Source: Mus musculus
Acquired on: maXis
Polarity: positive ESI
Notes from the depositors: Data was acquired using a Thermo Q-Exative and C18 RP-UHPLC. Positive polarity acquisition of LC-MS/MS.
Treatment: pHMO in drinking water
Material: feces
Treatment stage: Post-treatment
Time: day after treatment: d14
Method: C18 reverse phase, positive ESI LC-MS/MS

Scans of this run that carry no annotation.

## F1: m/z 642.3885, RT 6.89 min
# Ion m/z	I(rel)
554.3716	100.0
554.8735	71.1
555.3718	24.5
349.2332	22.7
642.3903	10.5
555.8743	8.0
317.2092	6.0
554.4443	5.4
350.2412	5.0
640.4077	4.3
554.8063	3.8
343.2248	3.8
369.1993	3.8
629.1542	3.6
157.1190	3.5
283.9079	3.5
448.3065	3.4
318.2179	3.0
135.0788	3.0
351.1878	3.0
109.1035	2.9
173.8777	2.9
317.1198	2.8
347.1715	2.8
427.0312	2.7
554.2767	2.7
213.1485	2.6
389.2486	2.6

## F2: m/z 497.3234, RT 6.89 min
# Ion m/z	I(rel)
497.3229	100.0
495.3056	14.9
327.1886	7.7
193.1173	5.5
495.3498	5.4
249.9017	5.2
365.1754	5.2
82.0751	5.0
323.8494	4.8
351.1832	4.7
475.2146	4.7
290.9382	4.7
183.1117	4.6
319.2190	4.6
413.2987	4.6
112.0510	4.4
189.1679	4.4
148.0877	4.3
333.1886	4.2
137.1360	4.2
147.0349	4.2
295.8996	4.2
349.1604	4.2
428.2998	4.1
267.1794	4.0
331.1814	4.0
350.2608	4.0
355.2123	4.0

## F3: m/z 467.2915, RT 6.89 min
# Ion m/z	I(rel)
427.2829	100.0
467.2904	77.1
428.2929	31.6
369.1962	17.7
187.1500	16.4
155.0100	15.5
465.3101	15.3
429.2890	13.8
372.1413	12.2
425.2729	11.9
359.1544	11.7
203.1425	11.4
351.1783	11.3
333.1750	10.8
109.1031	10.5
112.0215	10.5
99.0194	10.4
193.1178	10.4
270.1478	10.4
367.1497	10.4
427.1134	10.4
433.2601	10.4
189.1323	10.2
254.0735	10.2
261.1793	10.2
229.0720	10.1
464.2811	10.1
169.0361	9.9

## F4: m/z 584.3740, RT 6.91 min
# Ion m/z	I(rel)
584.3732	100.0
548.3632	44.7
548.8682	23.5
549.3660	10.4
131.0692	8.7
519.8411	4.1
549.8690	4.1
132.0761	4.0
317.2126	3.9
160.0637	3.8
457.3977	3.5
109.1027	3.4
386.9500	3.4
226.1233	3.4
291.2116	3.1
547.8517	3.1
305.1756	3.1
343.2340	3.1
372.1061	3.1
103.0753	3.0
506.8459	3.0
126.1001	3.0
165.0824	3.0
117.0917	2.9
172.0769	2.9
517.0202	2.9
550.8825	2.9
242.2198	2.9

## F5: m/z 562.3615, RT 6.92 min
# Ion m/z	I(rel)
562.3606	100.0
526.3496	63.0
526.8525	23.4
131.0731	12.3
527.3521	10.1
372.2595	6.1
353.2560	6.0
158.9640	5.6
202.1050	5.6
497.3382	5.4
230.1190	4.9
332.3898	4.8
132.0761	4.7
386.2152	4.7
427.2816	4.5
85.0662	4.3
527.6426	4.3
497.8146	4.2
335.2419	4.1
525.3846	4.1
136.9338	4.0
95.0558	3.9
117.1111	3.9
361.8847	3.9
163.0910	3.8
122.0566	3.8
255.2045	3.8
364.1004	3.7

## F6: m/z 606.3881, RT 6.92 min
# Ion m/z	I(rel)
606.3874	100.0
570.3758	42.8
570.8800	37.2
327.1858	11.0
335.1313	9.4
571.3760	8.9
369.1981	6.7
95.0868	6.2
337.2086	5.9
319.2454	5.6
571.8742	5.5
177.1311	5.3
541.3619	5.3
603.4094	5.1
309.1721	5.0
174.1091	4.7
336.1395	4.4
104.0773	4.3
283.2437	4.3
501.9882	4.3
578.4138	4.2
195.0652	4.2
590.3578	4.2
275.2158	4.1
223.0666	4.1
258.1250	4.1
569.2041	4.0
349.2364	3.9

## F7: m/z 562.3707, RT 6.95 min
# Ion m/z	I(rel)
562.3707	100.0
526.3560	61.4
526.8614	32.4
527.3547	8.8
533.8809	7.4
527.8614	6.0
253.2060	5.5
175.1342	5.3
468.3135	5.3
429.3118	5.1
425.2931	4.9
105.0747	4.5
327.1918	4.5
279.2100	4.3
497.3435	4.2
250.2268	4.2
153.0757	4.1
230.1389	4.0
233.1738	4.0
353.2594	4.0
194.1093	3.9
117.0979	3.9
113.0675	3.8
355.2744	3.8
107.0870	3.7
523.3593	3.7
159.1374	3.6
497.8237	3.6

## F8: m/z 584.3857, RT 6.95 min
# Ion m/z	I(rel)
584.3842	100.0
548.3715	31.7
131.0742	8.3
230.1329	8.2
548.8723	7.0
549.3780	5.8
155.1179	5.0
514.0820	5.0
317.2235	4.6
317.6677	4.6
149.1402	4.4
447.3345	4.3
184.0397	4.3
239.1401	4.1
304.1783	4.1
139.1177	4.0
301.1550	4.0
342.1659	4.0
310.2131	4.0
317.1846	3.9
349.2216	3.9
103.0797	3.9
251.1382	3.9
435.3610	3.9
482.2018	3.9
270.1121	3.8
343.2295	3.8
492.3316	3.8

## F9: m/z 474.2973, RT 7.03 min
# Ion m/z	I(rel)
474.2957	100.0
438.2863	71.0
438.7898	39.3
439.2893	13.8
119.0841	9.4
149.0962	8.2
181.0808	8.1
187.1443	7.2
297.0628	7.0
339.1888	7.0
253.0761	6.9
154.0788	6.1
99.0826	5.8
307.1457	5.8
223.1340	5.5
253.1520	5.5
408.2706	5.5
171.1022	5.4
164.9208	5.2
198.1162	5.2
335.1761	5.2
390.0378	5.2
400.1572	5.2
403.2211	5.2
431.2456	5.2
193.0784	5.1
251.1498	5.1
281.1844	5.1

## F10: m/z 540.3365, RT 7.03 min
# Ion m/z	I(rel)
540.3370	100.0
504.3279	8.7
504.8318	6.1
361.1820	5.0
117.0906	4.6
363.8694	4.4
537.3393	4.4
325.1777	4.4
261.1101	4.3
301.1463	4.1
511.3301	3.6
421.2091	3.5
427.2156	3.3
538.3410	3.3
303.1423	3.2
465.2534	3.2
353.2039	2.8
447.2250	2.8
363.1833	2.7
478.3323	2.7
447.2838	2.7
230.1181	2.6
493.1937	2.6
512.5896	2.6
304.2569	2.5
147.1181	2.5
312.9945	2.5
120.0833	2.4

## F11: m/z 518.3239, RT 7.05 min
# Ion m/z	I(rel)
518.3228	100.0
335.1878	9.9
482.3107	8.7
489.3229	8.4
490.3187	7.5
489.8164	6.0
491.2948	5.2
317.1513	5.0
203.1793	4.3
375.1956	4.3
117.0908	4.1
297.1352	3.8
515.3677	3.7
433.2299	3.5
371.2116	3.5
499.2805	3.5
511.6902	3.5
116.9303	3.3
317.1709	3.3
112.0508	3.3
149.0181	3.3
500.5276	3.2
301.2305	3.2
203.1113	3.1
497.3553	3.1
353.2038	3.1
399.2155	3.0
259.1417	3.0

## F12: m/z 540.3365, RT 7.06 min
# Ion m/z	I(rel)
540.3367	100.0
497.3640	7.9
504.3228	5.7
538.3494	5.6
361.1812	5.5
265.1393	5.3
477.2617	5.0
257.1053	4.8
419.2191	4.8
262.1261	4.6
301.1378	4.5
226.1131	4.3
302.2561	4.3
159.0764	4.1
169.1084	4.1
341.2003	4.1
163.1513	4.0
300.9407	4.0
102.0671	3.9
220.9651	3.9
103.0355	3.8
403.1655	3.8
506.3395	3.8
158.9031	3.7
212.1552	3.6
279.1381	3.6
283.1412	3.6
504.8229	3.6

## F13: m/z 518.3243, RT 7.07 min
# Ion m/z	I(rel)
518.3244	100.0
482.3203	8.4
319.2285	7.4
489.3210	7.0
239.0959	6.9
375.1947	6.8
516.3430	6.5
434.2828	6.2
516.3743	5.8
147.1160	5.7
204.1498	5.0
380.6766	5.0
429.2198	4.8
482.8153	4.8
445.6967	4.7
180.0793	4.6
301.1342	4.6
133.0992	4.6
433.2365	4.6
438.0288	4.6
107.1069	4.4
174.0771	4.4
402.4756	4.4
473.3109	4.4
187.1120	4.3
239.0890	4.3
484.7676	4.3
105.0695	4.2

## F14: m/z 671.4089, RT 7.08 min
# Ion m/z	I(rel)
583.3930	100.0
583.8967	45.9
584.3986	20.1
671.4088	8.3
584.8973	6.9
585.3946	3.1
583.8322	2.3
583.4836	2.3

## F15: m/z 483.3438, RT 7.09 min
# Ion m/z	I(rel)
483.3453	100.0
481.3256	6.8
135.1201	5.2
135.0835	5.1
117.0516	4.8
159.1175	4.3
391.2250	4.2
433.3151	4.2
173.1394	3.7
446.7719	3.7
383.8015	3.6
189.1615	3.5
396.8482	3.4
447.2891	3.4
313.1908	3.3
309.0999	3.2
361.2318	3.2
389.2122	3.1
175.1109	3.1
247.1691	3.1
291.0876	3.1
187.0292	3.0
213.1429	3.0
148.1290	3.0
243.0813	2.9
161.0608	2.9
216.1895	2.9
176.1105	2.8

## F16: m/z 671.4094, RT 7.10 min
# Ion m/z	I(rel)
583.3917	100.0
583.8943	56.9
584.3954	21.8
671.4010	13.3
584.8900	7.0
301.1386	3.3
669.4020	2.9
95.0832	2.7
572.5519	2.7
447.3267	2.7
549.3411	2.6
531.3382	2.5
668.4027	2.5
81.0697	2.4
279.2263	2.3
582.7166	2.3
232.1737	2.2
340.1740	2.2
479.3250	2.2
293.2079	2.2
309.2385	2.2
583.9922	2.2
119.0857	2.1
554.3613	2.1
668.9078	2.1
442.8433	2.1
366.8682	2.1
585.4872	2.1

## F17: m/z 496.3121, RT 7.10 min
# Ion m/z	I(rel)
496.3108	100.0
155.0132	7.8
449.2540	7.1
149.1358	6.6
347.1687	6.4
425.1808	6.1
329.2093	5.4
389.2160	5.3
99.0828	5.0
420.3658	4.8
109.1047	4.4
171.1103	4.4
139.1079	4.3
312.8123	4.3
319.2227	4.2
223.1096	4.2
494.3168	4.2
90.9800	4.1
152.0524	4.1
161.0634	4.1
399.2637	4.1
445.3234	4.1
467.3089	4.1
96.0861	4.0
105.0675	4.0
338.2172	4.0
124.0417	3.9
124.9884	3.9

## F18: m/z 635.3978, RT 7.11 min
# Ion m/z	I(rel)
635.3987	100.0
599.3860	44.1
599.8909	28.2
600.3912	22.5
353.2022	10.8
633.4119	8.6
341.2062	8.4
131.0711	8.3
354.2009	6.8
335.2495	5.7
153.0862	5.5
499.3256	4.6
337.1207	4.5
601.3823	4.4
132.0714	4.3
375.2120	4.3
599.8210	4.0
103.0760	3.9
355.6877	3.9
147.0856	3.8
145.1069	3.8
172.0790	3.7
177.1197	3.7
286.2072	3.7
298.0718	3.7
111.0872	3.6
227.1726	3.6
532.7872	3.6

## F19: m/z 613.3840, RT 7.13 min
# Ion m/z	I(rel)
613.3853	100.0
577.3744	57.3
577.8743	37.6
578.3741	11.3
578.8740	7.0
611.3550	6.3
385.2225	5.8
131.0713	4.8
319.2195	4.7
335.1279	4.7
548.3582	3.9
301.1414	3.8
467.8476	3.6
554.3096	3.5
155.1037	3.4
463.2931	3.3
527.3132	3.3
175.1015	3.2
221.1456	3.2
420.8241	3.2
223.1277	3.2
327.1837	3.2
489.7568	3.2
595.3971	3.1
172.1154	3.1
194.1077	3.1
205.1600	3.1
345.1934	3.1

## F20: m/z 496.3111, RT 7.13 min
# Ion m/z	I(rel)
496.3102	100.0
339.2217	9.4
493.2827	9.0
371.2407	8.0
155.0107	7.7
87.0804	7.0
467.3047	6.6
389.2145	6.3
480.3819	6.1
343.2129	5.9
447.2531	5.9
99.0867	5.9
98.0289	5.8
301.1432	5.6
302.9376	5.6
184.0974	5.2
315.6842	5.2
329.8948	5.2
194.0855	5.1
324.6729	5.1
381.3206	5.1
298.0614	5.1
433.2586	5.0
340.2172	4.9
310.9023	4.8
403.2376	4.7
95.0851	4.7
291.2367	4.7

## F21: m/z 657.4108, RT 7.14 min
# Ion m/z	I(rel)
657.4078	100.0
621.3976	48.5
621.9017	31.6
131.0714	9.7
622.4066	8.8
133.0886	8.4
655.3795	7.6
407.3999	6.7
53.9514	6.5
517.3361	6.3
461.3474	6.2
525.5389	6.0
273.1754	5.9
437.9413	5.7
275.2065	5.7
135.1135	5.6
384.1247	5.6
445.2854	5.6
125.0595	5.4
147.1190	5.4
195.1032	5.4
283.2418	5.4
292.2248	5.4
446.8578	5.4
261.1826	5.3
301.1514	5.3
487.2962	5.3
200.0181	5.2

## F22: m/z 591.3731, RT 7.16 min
# Ion m/z	I(rel)
591.3704	100.0
555.3591	44.1
555.8628	21.5
556.3646	11.1
301.1411	7.1
339.2194	4.6
131.0702	4.5
172.0750	4.2
533.9998	4.1
357.2359	3.8
347.1938	3.4
589.4170	3.4
313.2112	3.2
589.8376	3.0
467.2808	3.0
550.0687	3.0
526.3456	2.9
583.5500	2.9
319.2240	2.8
443.2747	2.8
105.0717	2.7
381.8726	2.7
541.3644	2.7
140.1228	2.7
194.1051	2.7
239.2023	2.7
247.1849	2.6
390.8637	2.6

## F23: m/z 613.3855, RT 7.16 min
# Ion m/z	I(rel)
613.3862	100.0
577.3754	60.0
577.8761	33.2
578.3818	11.3
335.1229	9.2
319.2227	8.4
301.1430	7.4
195.0980	5.8
207.1032	5.6
332.2344	5.5
579.3796	5.5
117.0905	5.3
610.3625	4.8
131.0674	4.7
331.2257	4.7
372.0038	4.7
584.3798	4.6
578.8777	4.5
316.7522	4.4
121.1075	4.4
335.2534	4.3
217.0879	4.1
355.2683	4.0
577.5161	4.0
570.2620	3.9
139.1081	3.8
205.1539	3.7
413.0333	3.7

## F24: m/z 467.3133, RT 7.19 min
# Ion m/z	I(rel)
467.3141	100.0
339.2188	11.7
317.2446	11.6
357.2280	5.1
465.3087	4.6
149.0954	4.3
464.3089	4.0
194.1024	3.6
353.2004	3.4
357.1772	3.4
393.1914	3.3
429.3002	3.3
247.2393	3.2
318.2487	2.8
335.1893	2.8
375.2431	2.7
119.0836	2.5
205.0941	2.4
323.3922	2.4
265.2564	2.4
461.0236	2.3
109.0995	2.3
95.0871	2.2
309.1351	2.2
142.0662	2.2
187.1802	2.2
331.1758	2.2
105.0737	2.2

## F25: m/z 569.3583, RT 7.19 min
# Ion m/z	I(rel)
569.3575	100.0
533.3462	35.7
533.8466	13.3
534.3489	7.2
230.1217	7.0
540.8640	5.5
504.3384	5.2
567.3522	4.2
419.2204	4.0
443.2636	3.8
253.2159	3.7
301.1423	3.6
220.1448	3.5
405.2566	3.4
322.2135	3.3
449.2885	3.2
216.1371	3.2
250.1379	3.1
266.1233	3.1
233.1473	3.1
284.0625	2.9
507.1729	2.9
265.2531	2.9
317.1769	2.9
329.1049	2.9
339.2182	2.9
527.1541	2.9
533.2902	2.9

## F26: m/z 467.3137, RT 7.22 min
# Ion m/z	I(rel)
467.3131	100.0
317.2432	13.0
465.2901	12.3
429.2986	12.2
134.0918	11.1
338.2042	11.1
153.0714	10.6
173.1341	10.3
151.1150	10.1
111.1207	9.9
183.0997	9.9
289.1507	9.8
131.0863	9.7
105.0675	9.6
230.0672	9.6
325.1980	9.6
381.2572	9.6
215.0830	9.4
144.1493	9.1
139.0728	9.0
163.1489	9.0
164.9338	9.0
181.1014	9.0
321.0616	9.0
149.0972	8.9
287.2002	8.9
290.1285	8.8
239.0729	8.6

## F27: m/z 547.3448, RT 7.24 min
# Ion m/z	I(rel)
547.3452	100.0
345.2389	8.1
511.8391	4.5
545.3558	4.2
518.3483	3.5
511.3348	3.5
496.3196	2.8
512.3278	2.7
518.8405	2.6
278.1825	2.6
131.0696	2.5
357.1925	2.4
105.0674	2.4
334.2563	2.4
449.2014	2.3
91.0577	2.3
357.2376	2.3
433.2452	2.3
317.1559	2.3
512.8466	2.2
380.6803	2.2
87.0953	2.1
490.8748	2.1
108.0841	2.1
524.9556	2.1
142.9987	2.1
383.2912	2.1
175.1277	2.1

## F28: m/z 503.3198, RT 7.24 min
# Ion m/z	I(rel)
503.3189	100.0
467.3055	69.1
467.8067	31.7
468.3132	8.8
371.2330	7.4
131.0718	7.1
95.0870	6.4
262.2599	6.3
222.1162	6.3
281.1812	6.0
180.0792	5.9
309.1341	5.9
419.3064	5.9
501.3460	5.8
289.1709	5.7
232.1372	5.5
215.1150	5.4
467.8806	5.4
273.2115	5.3
336.9987	5.3
377.7459	5.3
151.1040	5.3
219.1840	5.3
154.1333	5.2
192.0433	5.2
259.1373	5.2
411.0836	5.2
431.1946	5.2

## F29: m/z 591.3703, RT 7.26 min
# Ion m/z	I(rel)
591.3690	100.0
562.3712	5.3
563.3661	5.1
589.3870	4.0
339.2196	3.6
555.8260	3.6
301.1405	3.4
562.8772	3.4
123.1150	3.3
555.3515	3.2
289.1271	3.1
79.0029	3.1
579.3251	2.7
448.3016	2.7
135.1192	2.6
348.1724	2.6
555.9479	2.6
472.8263	2.5
292.2310	2.5
555.8613	2.4
124.0830	2.4
219.1777	2.4
149.1004	2.4
289.1497	2.4
327.2205	2.4
489.9847	2.4
107.0490	2.3
117.0958	2.3

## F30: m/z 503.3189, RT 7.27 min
# Ion m/z	I(rel)
503.3182	100.0
467.3091	70.1
467.8102	44.3
468.3088	24.3
447.2957	9.8
501.3391	7.7
201.0921	7.4
322.2054	7.4
300.8907	7.0
287.1640	6.8
202.0874	6.4
297.9819	6.3
174.0884	6.1
371.8110	6.1
490.2840	6.0
468.8104	5.9
297.0903	5.6
163.9316	5.6
195.0723	5.4
371.3665	5.4
359.8459	5.3
133.0966	5.3
282.0815	5.3
96.0311	5.2
160.8032	5.2
223.1261	5.2
105.0713	5.1
289.1579	5.1

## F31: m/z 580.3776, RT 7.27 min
# Ion m/z	I(rel)
301.1412	100.0
521.2902	26.8
347.1668	25.5
117.0936	20.9
577.4198	16.5
578.4307	16.3
302.1504	15.7
87.0469	15.4
577.8323	14.6
389.2606	13.9
402.8418	13.5
161.1034	13.3
99.0806	13.0
111.0828	12.5
330.8951	12.4
137.0706	12.2
307.2322	12.2
177.1128	11.4
395.4108	11.3
396.3287	11.3
577.3426	11.3
463.2473	11.1
152.1134	10.9
289.1154	10.9
510.7592	10.9
183.2029	10.8
412.2526	10.8
103.0422	10.6

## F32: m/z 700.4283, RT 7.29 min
# Ion m/z	I(rel)
612.4126	100.0
612.9124	58.6
613.4138	35.6
700.4260	10.4
613.9136	4.4
131.0698	3.7
614.4100	3.3
698.4597	2.7
403.2312	2.3

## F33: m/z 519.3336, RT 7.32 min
# Ion m/z	I(rel)
519.3311	100.0
517.3688	50.9
481.3662	14.3
389.2490	7.1
247.1064	6.8
482.3857	6.6
517.4333	6.4
101.0574	6.2
517.3093	6.2
184.1138	6.0
131.0799	5.8
134.1355	5.8
195.0116	5.7
108.0140	5.6
255.2060	5.5
304.2364	5.4
446.9564	5.4
123.0424	5.3
130.0912	5.3
379.2489	5.2
459.9563	5.2
106.0642	5.0
247.0845	5.0
364.2576	5.0
461.7915	5.0
503.3133	5.0
516.8273	5.0
133.0918	4.9

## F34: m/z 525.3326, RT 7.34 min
# Ion m/z	I(rel)
525.3319	100.0
496.8295	8.4
489.8348	7.8
174.0718	6.8
301.1399	5.5
496.3333	5.3
497.3235	4.9
331.1725	4.6
482.3654	4.2
384.1910	4.1
89.0580	3.9
117.0551	3.7
132.0759	3.5
219.1252	3.4
207.0572	3.3
505.3081	3.3
208.1342	3.3
489.3161	3.3
481.3599	3.2
523.3485	3.2
340.2143	3.2
494.3209	3.2
281.2380	3.1
189.0969	3.1
193.9416	3.0
351.8812	3.0
372.9434	3.0
154.1284	3.0

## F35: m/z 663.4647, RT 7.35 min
# Ion m/z	I(rel)
663.4653	100.0
628.4100	26.4
628.9077	10.2
629.4064	5.2
131.0706	5.0
629.9124	3.7
635.4481	3.7
624.3817	3.4
661.4579	3.2
327.1670	3.1
375.2376	2.8
660.3790	2.8
383.2136	2.6
117.0917	2.4
335.1314	2.2
560.3356	2.2
620.5825	2.2
631.8790	2.2
179.1095	2.1
287.1294	2.0
365.2018	2.0
461.3518	2.0
259.1352	2.0
346.2099	2.0
352.2617	2.0
630.9210	2.0
479.1508	1.9
522.1493	1.9

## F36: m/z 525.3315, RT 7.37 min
# Ion m/z	I(rel)
525.3317	100.0
496.3257	12.9
496.8286	8.9
389.2167	6.0
301.1372	5.7
458.3033	5.4
371.1999	5.1
487.3206	4.5
91.0539	4.4
283.9312	4.1
177.1671	3.9
194.0853	3.9
428.3300	3.9
103.0375	3.9
497.3240	3.8
319.2401	3.7
87.0470	3.6
337.2065	3.6
177.1168	3.5
255.0566	3.4
145.0720	3.3
225.1304	3.3
445.2766	3.3
159.0636	3.3
369.0832	3.3
175.1345	3.2
221.1306	3.2
310.2119	3.2

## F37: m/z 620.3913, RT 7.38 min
# Ion m/z	I(rel)
620.3914	100.0
321.2374	27.5
584.3826	23.8
584.8813	22.2
540.0063	17.3
585.3779	10.0
322.2430	9.7
477.9886	7.1
393.9727	6.8
558.0193	6.3
323.2500	6.1
189.1096	5.6
353.9548	4.4
341.2022	4.2
584.4681	4.1
233.1771	4.0
297.2481	3.9
131.0688	3.9
455.9805	3.8
555.8623	3.8
103.0778	3.6
415.9725	3.6
301.1456	3.5
331.9517	3.5
311.2562	3.5
460.1308	3.5
476.0064	3.5
413.9763	3.3

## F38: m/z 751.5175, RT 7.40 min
# Ion m/z	I(rel)
751.5188	100.0
663.4410	8.6
663.9416	6.9
664.4458	4.3
87.0415	1.7
209.1074	1.7
679.9642	1.5
141.0180	1.5
462.2101	1.5
448.1128	1.5
410.2012	1.4
244.8863	1.4
345.2350	1.4
374.2688	1.4
521.1636	1.4
624.0634	1.4
433.3023	1.4
329.2017	1.3
559.2722	1.3
725.8808	1.3
749.9541	1.3
230.2389	1.3
552.7846	1.3
217.0758	1.3
581.1695	1.3
623.8350	1.3
664.0560	1.3
723.4673	1.3

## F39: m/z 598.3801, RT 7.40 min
# Ion m/z	I(rel)
598.3788	100.0
562.3676	21.2
562.8723	17.4
563.3729	11.3
563.8751	5.4
321.2391	5.3
131.0701	4.3
564.3753	4.1
133.0892	3.8
281.2445	3.8
317.2082	3.7
596.3876	3.6
319.2244	3.3
210.1205	3.3
264.1368	3.2
409.2476	3.2
380.6530	3.1
240.1313	3.1
296.1526	3.1
384.0232	3.1
532.9152	3.0
117.0893	3.0
298.2407	2.9
594.6076	2.9
162.0613	2.8
263.1523	2.8
321.2858	2.8
538.6810	2.8

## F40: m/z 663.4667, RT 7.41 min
# Ion m/z	I(rel)
663.4662	100.0
661.4542	2.5
628.4109	2.0
549.3174	1.8
336.1744	1.8
661.0936	1.6
133.0875	1.5
157.1191	1.5
493.2563	1.2
218.1132	1.2
635.4077	1.2
489.2599	1.1
636.4169	1.1
319.1429	1.1
625.4547	1.0
647.9417	1.0
285.3233	0.9
131.0736	0.9
636.5109	0.9
335.1621	0.9
347.1723	0.9
609.3395	0.9
107.0883	0.9
273.1032	0.9
303.1695	0.8
548.7354	0.8
631.3804	0.8
104.0795	0.8

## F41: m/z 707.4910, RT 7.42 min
# Ion m/z	I(rel)
707.4915	100.0
705.4581	4.1
336.2277	1.8
363.1460	1.8
687.4261	1.5
424.9348	1.4
672.3981	1.4
365.1528	1.4
445.2393	1.4
175.1120	1.3
445.0171	1.3
653.1846	1.3
175.1673	1.3
274.1456	1.3
318.1793	1.3
131.0722	1.3
307.1108	1.3
223.1308	1.2
329.1767	1.2
258.1905	1.2
530.7883	1.2
672.4587	1.2
235.1791	1.2
469.2422	1.2
195.1199	1.2
489.2951	1.2
628.0082	1.2
672.9536	1.2

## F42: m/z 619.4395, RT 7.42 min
# Ion m/z	I(rel)
619.4395	100.0
584.3765	4.8
584.8861	4.7
321.2413	3.6
591.3883	3.3
540.0094	3.3
591.8998	2.3
393.9703	2.2
585.3782	1.8
115.0751	1.8
341.2574	1.7
476.0038	1.7
319.2191	1.5
322.2462	1.4
405.2188	1.4
297.2349	1.4
175.1331	1.4
592.8981	1.4
177.1118	1.3
87.0508	1.3
289.9475	1.3
406.0289	1.3
476.0705	1.3
617.4121	1.3
313.2039	1.3
125.9883	1.3
377.2517	1.2
117.0904	1.2

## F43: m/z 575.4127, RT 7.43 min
# Ion m/z	I(rel)
575.4130	100.0
540.3497	10.7
540.8592	5.9
541.3580	2.5
572.8345	2.3
541.8558	2.1
297.2414	1.9
343.2253	1.7
518.6653	1.7
337.2032	1.6
249.1126	1.3
342.9000	1.3
291.2248	1.3
573.3658	1.3
402.1965	1.2
512.3400	1.2
415.9428	1.2
429.8333	1.1
539.8447	1.1
548.3739	1.1
323.0845	1.1
97.0648	1.1
511.8346	1.1
547.3622	1.1
313.2061	1.1
195.9901	1.1
373.2237	1.1
175.1351	1.0

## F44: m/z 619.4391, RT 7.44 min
# Ion m/z	I(rel)
619.4387	100.0
540.0060	5.0
591.3845	4.8
584.3821	3.8
584.8901	3.5
321.2418	2.3
477.9857	1.9
391.9720	1.8
591.8895	1.8
475.9848	1.6
331.9609	1.6
393.9695	1.5
351.9579	1.4
165.1302	1.4
617.8956	1.2
87.0433	1.2
289.9409	1.2
117.0570	1.1
117.0894	1.1
405.2523	1.1
235.0020	1.1
455.9907	1.1
266.9843	1.1
478.0395	1.1
161.1187	1.0
451.2744	1.0
471.1467	1.0
617.4158	1.0

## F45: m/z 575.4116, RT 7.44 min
# Ion m/z	I(rel)
575.4119	100.0
540.3537	4.3
540.8559	2.0
572.8309	1.5
518.9989	1.5
547.3640	1.5
572.3376	1.3
301.1425	1.3
173.0189	1.2
491.2886	1.1
541.4089	1.1
357.1810	1.0
443.2643	1.0
95.0869	1.0
272.1707	0.9
362.8502	0.9
558.6516	0.9
573.3757	0.9
235.1758	0.9
554.2676	0.9
456.2374	0.9
472.2909	0.9
540.4170	0.9
230.1242	0.9
309.2428	0.9
409.3640	0.9
569.1409	0.9
193.1476	0.9

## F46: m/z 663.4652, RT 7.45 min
# Ion m/z	I(rel)
663.4650	100.0
628.4490	2.4
628.4114	2.4
635.4154	2.4
336.1767	2.3
343.2236	2.1
628.9032	2.1
187.1472	1.9
319.1335	1.8
635.9157	1.6
487.3212	1.6
105.0714	1.6
182.0425	1.4
298.8888	1.4
661.4540	1.4
636.4283	1.4
387.1615	1.4
601.3840	1.3
251.0877	1.3
236.1768	1.3
583.7361	1.3
657.6269	1.3
435.2173	1.2
604.4886	1.2
377.1792	1.2
539.0730	1.2
660.9856	1.2
277.1422	1.2

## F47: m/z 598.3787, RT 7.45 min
# Ion m/z	I(rel)
598.3788	100.0
569.8802	5.6
569.3746	5.4
117.0879	3.7
562.3713	3.3
301.1416	3.0
133.0853	2.1
562.8679	2.1
115.0750	2.0
595.3948	2.0
108.0842	1.9
327.2318	1.7
123.0864	1.7
233.1814	1.7
487.3353	1.6
536.3055	1.5
164.9259	1.4
577.3226	1.4
288.1608	1.4
361.1879	1.3
593.3406	1.3
300.2341	1.3
444.7734	1.3
535.3087	1.3
313.2012	1.3
590.8661	1.3
119.0834	1.2
124.0787	1.2

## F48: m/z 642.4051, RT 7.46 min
# Ion m/z	I(rel)
642.4059	100.0
613.4043	6.3
333.1522	3.4
613.9032	3.1
117.0877	2.9
327.2189	2.4
606.3939	2.4
606.8985	2.4
479.2721	2.4
606.3571	2.3
424.2748	2.3
175.1329	2.2
214.1472	2.1
343.2248	2.1
614.4094	1.9
639.4109	1.9
79.0648	1.9
498.4172	1.9
634.6408	1.8
108.0891	1.8
625.3550	1.8
391.1852	1.7
640.4194	1.6
366.1978	1.6
107.0841	1.6
468.2988	1.6
494.2762	1.6
168.1378	1.5

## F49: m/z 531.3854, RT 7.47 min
# Ion m/z	I(rel)
531.3858	100.0
496.3266	15.0
496.8252	5.7
497.3279	2.2
511.2356	1.2
524.5495	1.1
117.0902	1.0
257.1274	0.9
201.0932	0.9
398.8577	0.9
287.0918	0.9
514.3282	0.9
466.2185	0.9
475.3065	0.9
417.2404	0.9
246.1569	0.9
511.9640	0.9
117.0571	0.8
281.1687	0.8
99.8916	0.8
374.9570	0.8
473.2371	0.8
207.1369	0.8
322.8695	0.8
103.0757	0.8
124.9481	0.8
222.7860	0.8
468.3027	0.8

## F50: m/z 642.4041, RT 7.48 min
# Ion m/z	I(rel)
642.4054	100.0
613.4077	8.0
343.2222	6.1
449.2324	5.7
275.1161	4.9
606.3710	4.7
587.3819	4.6
606.8909	4.5
297.2121	3.9
613.8966	3.9
222.1455	3.6
97.0255	3.5
160.1208	3.5
556.2902	3.4
297.1589	3.1
371.2373	3.1
117.0743	2.9
609.3636	2.9
158.9652	2.8
232.9554	2.8
640.3998	2.8
335.6855	2.8
127.0995	2.7
345.2320	2.6
397.2316	2.6
609.9402	2.6
173.0423	2.6
231.0948	2.6

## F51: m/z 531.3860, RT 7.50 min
# Ion m/z	I(rel)
531.3862	100.0
496.3284	16.4
496.8331	10.3
497.8370	3.1
497.3410	3.0
389.2491	1.6
181.0674	1.4
375.2268	1.4
382.7851	1.3
194.1185	1.3
263.1199	1.2
135.0764	1.2
474.9644	1.2
263.9138	1.2
249.0757	1.2
230.1153	1.1
123.0401	1.1
177.1274	1.1
374.8380	1.1
151.1123	1.1
201.0962	1.1
487.3184	1.1
529.3302	1.1
291.2262	1.0
355.8859	1.0
135.1203	1.0
145.0719	1.0
147.0010	1.0
